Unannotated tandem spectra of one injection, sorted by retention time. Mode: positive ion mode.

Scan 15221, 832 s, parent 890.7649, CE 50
654.3599[100]
553.2941[73]

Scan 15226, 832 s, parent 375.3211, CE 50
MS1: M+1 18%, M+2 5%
228.4292[100]
111.3057[88]
123.1236[85]
101.4531[84]
283.1008[83]
152.2684[76]
171.2628[70]
107.1708[69]

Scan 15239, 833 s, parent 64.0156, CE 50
56.0343[100]

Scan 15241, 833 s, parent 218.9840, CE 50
60.0720[100]

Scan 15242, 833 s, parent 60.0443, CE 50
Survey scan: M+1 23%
60.0443[100]
43.0178[34]
42.0338[2]
52.7111[1]

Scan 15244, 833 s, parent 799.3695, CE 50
729.4131[100]
414.9937[95]

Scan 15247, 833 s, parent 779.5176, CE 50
634.0457[100]
625.2861[94]

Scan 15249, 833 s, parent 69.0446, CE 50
69.0447[100]
57.4851[11]
52.7651[10]

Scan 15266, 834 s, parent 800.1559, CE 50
110.0715[100]
86.0964[54]
84.0805[54]
129.1032[46]
174.0574[46]
546.7014[37]
130.9765[37]
281.2364[36]
465.3574[36]
110.9439[35]
718.1514[34]

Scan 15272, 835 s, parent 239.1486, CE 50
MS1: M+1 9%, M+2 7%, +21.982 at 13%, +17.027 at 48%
89.0598[100]

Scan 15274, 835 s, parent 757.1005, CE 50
671.2234[100]

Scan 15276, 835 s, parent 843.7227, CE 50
4857.7471[100]
1785.4425[95]
1628.1593[91]
1295.9684[90]

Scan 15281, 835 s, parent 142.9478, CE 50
100.1123[100]
72.0809[27]
49.1930[24]
64.5771[23]
50.4866[20]

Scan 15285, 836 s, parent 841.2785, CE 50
654.3582[100]
767.4424[90]
768.4451[61]
775.4263[60]
553.9612[41]

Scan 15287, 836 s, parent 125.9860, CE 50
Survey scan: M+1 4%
108.0447[100]
84.9602[33]
70.0955[22]

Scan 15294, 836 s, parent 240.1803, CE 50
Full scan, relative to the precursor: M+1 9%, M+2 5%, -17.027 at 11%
109.3641[100]
71.7394[97]
107.8558[93]
56.6745[93]
58.9699[93]
60.4177[93]
202.4598[89]
88.2821[89]
117.6300[85]
92.9391[76]

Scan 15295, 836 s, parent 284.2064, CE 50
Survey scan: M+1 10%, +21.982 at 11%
59.2372[100]

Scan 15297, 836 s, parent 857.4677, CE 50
890.4606[100]
1061.3315[79]

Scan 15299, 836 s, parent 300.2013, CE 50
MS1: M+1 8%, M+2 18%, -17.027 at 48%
89.0596[100]
70.8611[86]
252.3320[82]
139.5504[81]
171.7826[76]
77.1891[72]
225.3399[70]
133.9706[69]
56.9914[64]

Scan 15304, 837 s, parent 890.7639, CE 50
654.3558[100]
866.5078[67]
767.4496[53]
773.9461[49]
772.4194[48]
509.7822[45]
553.3214[44]

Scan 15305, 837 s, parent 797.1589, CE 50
704.9618[100]

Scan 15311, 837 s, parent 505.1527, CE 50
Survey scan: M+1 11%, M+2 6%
374.0946[100]
72.5032[93]
67.5577[92]
146.5481[78]

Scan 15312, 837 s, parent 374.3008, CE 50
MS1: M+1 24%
370.7857[100]
57.0173[94]
170.1089[88]
54.9912[83]

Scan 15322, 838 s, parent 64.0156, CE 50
51.8828[100]
59.6226[95]
40.7455[79]

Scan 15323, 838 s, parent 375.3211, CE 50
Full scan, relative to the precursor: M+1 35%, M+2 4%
72.6528[100]
58.8310[97]
136.0576[95]
122.8023[90]
103.4753[84]

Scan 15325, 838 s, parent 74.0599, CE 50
46.0651[100]
74.0601[8]

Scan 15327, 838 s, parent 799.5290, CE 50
798.5723[100]
2577.1768[93]
2436.6582[72]

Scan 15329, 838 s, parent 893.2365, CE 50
3856.0806[100]
4356.7734[84]

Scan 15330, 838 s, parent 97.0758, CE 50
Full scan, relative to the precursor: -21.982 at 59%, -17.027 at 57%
97.0759[100]
42.9751[13]

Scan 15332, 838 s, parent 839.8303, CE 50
662.2332[100]
110.0705[100]
300.3941[97]
96.6461[93]
123.2901[89]
448.4620[87]
300.4713[84]
92.2468[80]

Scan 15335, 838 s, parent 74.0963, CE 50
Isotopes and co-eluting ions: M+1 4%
74.0964[100]
46.0651[11]

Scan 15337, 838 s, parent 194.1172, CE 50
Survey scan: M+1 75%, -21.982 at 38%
135.0440[100]
194.1174[53]
58.0652[27]
107.0496[20]

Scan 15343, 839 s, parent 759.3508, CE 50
633.5839[100]

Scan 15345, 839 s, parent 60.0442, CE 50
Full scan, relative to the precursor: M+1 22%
60.0444[100]
43.0178[37]
42.0338[3]

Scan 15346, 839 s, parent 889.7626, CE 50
110.0714[100]
129.1022[28]
295.3781[27]
120.0808[25]
237.3327[24]
192.6390[23]

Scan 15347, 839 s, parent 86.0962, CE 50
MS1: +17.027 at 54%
86.0966[100]
71.5790[34]

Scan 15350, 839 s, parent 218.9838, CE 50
117.5748[100]
88.7922[98]
70.0479[98]
53.7731[94]
89.9685[91]
53.5734[84]

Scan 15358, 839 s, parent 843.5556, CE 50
843.5608[100]
1110.8917[70]
2243.4126[64]

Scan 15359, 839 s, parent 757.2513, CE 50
658.3589[100]
433.6241[92]

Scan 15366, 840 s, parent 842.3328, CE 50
110.0712[100]
129.1031[26]
120.0818[20]
677.4988[17]
700.4835[13]

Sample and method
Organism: Homo sapiens (uninfected)
Acquired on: Thermo Orbitrap Exploris 240
Treatment: vehicle (DMSO)
Health: uninfected
Time: 8 h
Material: red blood cells
Sample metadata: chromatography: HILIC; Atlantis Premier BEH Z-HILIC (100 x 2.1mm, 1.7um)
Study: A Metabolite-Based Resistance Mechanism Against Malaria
